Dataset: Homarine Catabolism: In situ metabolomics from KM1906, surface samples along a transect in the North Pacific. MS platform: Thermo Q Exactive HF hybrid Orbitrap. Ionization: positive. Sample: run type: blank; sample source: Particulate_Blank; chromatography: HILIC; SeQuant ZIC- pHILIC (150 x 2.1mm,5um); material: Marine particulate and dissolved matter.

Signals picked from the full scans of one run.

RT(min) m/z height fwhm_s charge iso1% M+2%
21.01 160.181 4.9e4 36 - - -
21.01 128.019 4.0e4 32 - - -
21.01 117.989 3.4e4 17 - - -
21.01 470.939 3.2e4 15 - - -
21.01 228.232 3.1e4 20 - - -
21.03 99.532 7.5e4 12 - - -
21.03 279.002 3.2e4 5 - - -
21.03 144.139 3.1e4 25 - - -
21.03 105.045 2.6e4 7 - - -
21.04 260.009 3.8e4 39 - - -
21.04 192.062 3.2e4 37 - - -
21.04 153.033 3.1e4 22 - - -
21.04 122.097 3.0e4 12 - - -
21.04 96.053 2.5e4 18 - - -
21.06 290.269 4.6e4 7 - - -
21.06 230.065 2.4e4 7 - - -
21.07 99.988 4.5e4 41 - - -
21.07 141.014 3.5e4 27 - - -
21.09 211.097 3.2e4 10 - - -
21.09 97.065 3.0e4 9 - - -
21.09 167.062 2.7e4 9 - - -
21.10 145.935 6.1e4 53 - - -
21.10 628.909 5.0e4 16 - - -
21.10 95.019 4.2e4 65 - - -
21.10 175.990 4.0e4 26 - - -
21.10 498.917 3.8e4 18 - - -
21.10 345.942 2.7e4 7 - - -
21.12 143.011 8.9e4 114 - - -
21.12 137.984 8.0e4 72 - - -
21.12 170.027 7.3e4 150 - - -
21.12 104.050 4.5e4 37 - - -
21.12 150.976 3.6e4 55 - - -
21.12 212.165 3.4e4 50 - - -
21.13 81.521 3.5e4 13 - - -
21.13 89.060 3.3e4 9 - - -
21.13 87.056 2.7e4 4 - - -
21.13 88.051 2.7e4 10 - - -
21.15 85.077 6.4e4 6 - - -
21.16 123.007 8.3e4 87 - - -
21.16 223.987 8.0e4 120 - - -
21.16 118.986 4.1e4 7 - - -
21.16 134.964 3.0e4 7 - - -
21.16 289.000 2.8e4 11 - - -
21.16 103.551 2.7e4 10 - - -
21.18 647.884 4.9e4 82 - - -
21.18 523.896 3.8e4 14 - - -
21.18 626.910 3.2e4 18 - - -
21.18 167.107 2.9e4 9 - - -
21.18 125.986 2.8e4 5 - - -
21.19 184.075 5.2e4 35 - - -
21.19 183.035 3.7e4 12 - - -
21.19 100.040 3.0e4 16 - - -
21.19 202.005 2.6e4 5 - - -
21.21 370.991 6.5e4 46 - - -
21.21 257.933 3.7e4 10 - - -
21.21 261.006 3.6e4 32 - - -
21.21 98.991 3.4e4 13 - - -
21.21 84.019 3.4e4 15 - - -
21.21 143.003 2.9e4 7 - - -
21.22 327.001 4.8e4 19 - - -
21.22 136.997 4.6e4 119 - - -
21.22 452.929 2.6e4 9 - - -
21.22 111.067 2.5e4 18 - - -
21.24 96.056 3.2e4 8 - - -
21.24 123.113 3.0e4 8 - - -
21.24 215.164 2.9e4 6 - - -
21.24 271.275 2.9e4 13 - - -
21.24 122.097 2.4e4 10 - - -
21.25 183.994 4.0e4 46 - - -
21.25 412.948 3.3e4 14 - - -
21.25 339.265 3.1e4 34 - - -
21.27 121.966 3.4e4 11 - - -
21.29 161.013 4.2e4 52 - - -
21.29 241.155 3.7e4 15 - - -
21.29 190.050 3.6e4 28 - - -
21.29 137.056 3.4e4 15 - - -
21.29 65.012 3.2e4 6 - - -
21.29 131.118 2.6e4 6 - - -
21.30 202.180 4.4e4 40 - - -
21.30 123.394 3.6e4 30 - - -
21.30 392.288 2.9e4 6 - - -
21.30 101.060 2.7e4 8 - - -
21.32 257.933 4.3e4 9 - - -
21.32 345.942 3.6e4 6 - - -
21.32 225.984 3.1e4 14 - - -
21.32 213.973 3.1e4 27 - - -
21.32 271.974 2.6e4 5 - - -
21.32 470.939 2.6e4 5 - - -
21.32 141.114 2.4e4 6 - - -
21.33 183.078 4.6e4 82 - - -
21.35 181.939 3.0e4 15 - - -
21.36 183.035 3.6e4 18 - - -
21.36 343.154 3.5e4 5 - - -
21.36 251.985 3.4e4 34 - - -
21.36 126.021 3.1e4 16 - - -
21.36 285.974 3.0e4 10 - - -
21.36 202.040 2.5e4 12 - - -
21.38 144.052 6.6e4 82 - - -
21.38 156.138 3.8e4 17 - - -
21.38 242.000 3.3e4 10 - - -
